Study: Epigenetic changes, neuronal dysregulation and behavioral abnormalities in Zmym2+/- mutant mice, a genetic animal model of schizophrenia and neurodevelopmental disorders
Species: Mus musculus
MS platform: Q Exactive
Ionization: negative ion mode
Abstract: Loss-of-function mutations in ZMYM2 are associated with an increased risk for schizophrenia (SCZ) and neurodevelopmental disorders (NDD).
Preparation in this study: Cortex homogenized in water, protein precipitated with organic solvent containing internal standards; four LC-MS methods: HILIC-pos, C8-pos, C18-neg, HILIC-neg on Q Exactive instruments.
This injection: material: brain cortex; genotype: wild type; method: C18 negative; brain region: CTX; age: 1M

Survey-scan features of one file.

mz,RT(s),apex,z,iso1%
142.975,39,1.3e6,-,-
548.765,39,1.3e6,-,-
630.768,39,8.7e5,-,-
702.712,39,6.7e5,-,-
394.859,39,6.6e5,-,-
632.727,39,6.6e5,-,-
466.802,39,6.6e5,-,-
550.763,39,5.8e5,-,-
793.812,39,5.3e5,-,-
333.925,39,3.7e5,-,-
562.781,39,3.4e5,-,-
476.861,39,3.3e5,-,-
634.725,39,3.2e5,-,-
360.953,39,2.9e5,-,-
620.749,39,2.7e5,-,-
644.784,39,2.6e5,-,-
370.825,39,2.4e5,-,-
212.920,39,2.1e6,-,-
557.901,39,1.3e6,-,-
657.836,39,1.2e6,-,-
641.862,39,1.1e6,-,-
725.824,39,9.9e5,-,-
741.798,39,7.1e5,-,-
625.888,39,6.4e5,-,-
709.850,39,6.3e5,-,-
541.927,39,6.0e5,-,-
809.786,39,5.9e5,-,-
571.916,39,4.5e5,-,-
591.847,39,4.1e5,-,-
757.772,39,4.0e5,-,-
587.889,39,3.8e5,-,-
655.878,39,3.8e5,-,-
675.808,39,3.8e5,-,-
671.851,39,3.7e5,-,-
457.966,39,3.3e5,-,-
643.861,39,3.2e5,-,-
559.900,39,2.9e5,-,-
693.876,39,2.8e5,-,-
777.837,39,2.5e5,-,-
795.811,39,2.4e5,-,-
519.903,39,2.4e5,-,-
609.914,39,2.3e5,-,-
405.953,39,1.9e6,-,-
337.966,39,1.9e6,-,-
321.992,39,1.9e6,-,-
421.927,39,1.8e6,1,10
489.914,39,1.6e6,-,-
573.875,39,1.6e6,1,13
505.888,39,1.2e6,-,-
589.849,39,1.0e6,-,-
473.940,39,1.0e6,-,-
389.979,39,9.9e5,-,-
254.004,39,8.3e5,-,-
353.940,39,8.1e5,-,-
437.901,39,7.5e5,-,-
238.030,39,7.2e5,-,-
673.810,39,6.7e5,-,-
306.018,39,6.6e5,-,-
521.861,39,4.3e5,-,-
659.835,39,4.2e5,-,-
825.760,39,4.2e5,-,-
507.886,39,4.2e5,-,-
727.822,39,4.2e5,-,-
491.912,39,4.0e5,-,-
743.797,39,3.9e5,-,-
503.929,39,3.5e5,-,-
739.839,39,3.4e5,-,-
419.969,39,3.1e5,-,-
435.943,39,3.1e5,-,-
811.785,39,3.0e5,-,-
605.823,39,2.9e5,-,-
614.959,39,2.9e5,-,-
339.963,39,2.8e5,-,-
827.759,39,2.6e5,-,-
407.951,39,2.5e5,-,-
487.956,39,2.5e5,-,-
439.899,39,2.4e5,-,-
269.978,39,2.2e5,-,-
755.815,39,2.2e5,-,-
685.843,40,8.1e5,-,-
669.869,40,6.9e5,-,-
194.103,40,5.4e5,-,-
769.804,40,3.8e5,-,-
546.972,40,2.6e5,-,-
349.998,40,2.1e6,-,-
381.946,40,1.6e6,-,-
517.920,40,1.6e6,-,-
533.894,40,1.5e6,-,-
282.011,40,1.5e6,-,-
601.882,40,1.2e6,-,-
266.037,40,9.5e5,-,-
417.985,40,9.4e5,-,-
465.907,40,8.6e5,-,-
617.856,40,8.5e5,-,-
585.908,40,8.3e5,-,-
501.946,40,8.1e5,-,-
380.972,40,7.2e5,-,-
329.916,40,6.5e5,-,-
464.933,40,6.2e5,-,-
448.959,40,6.2e5,-,-
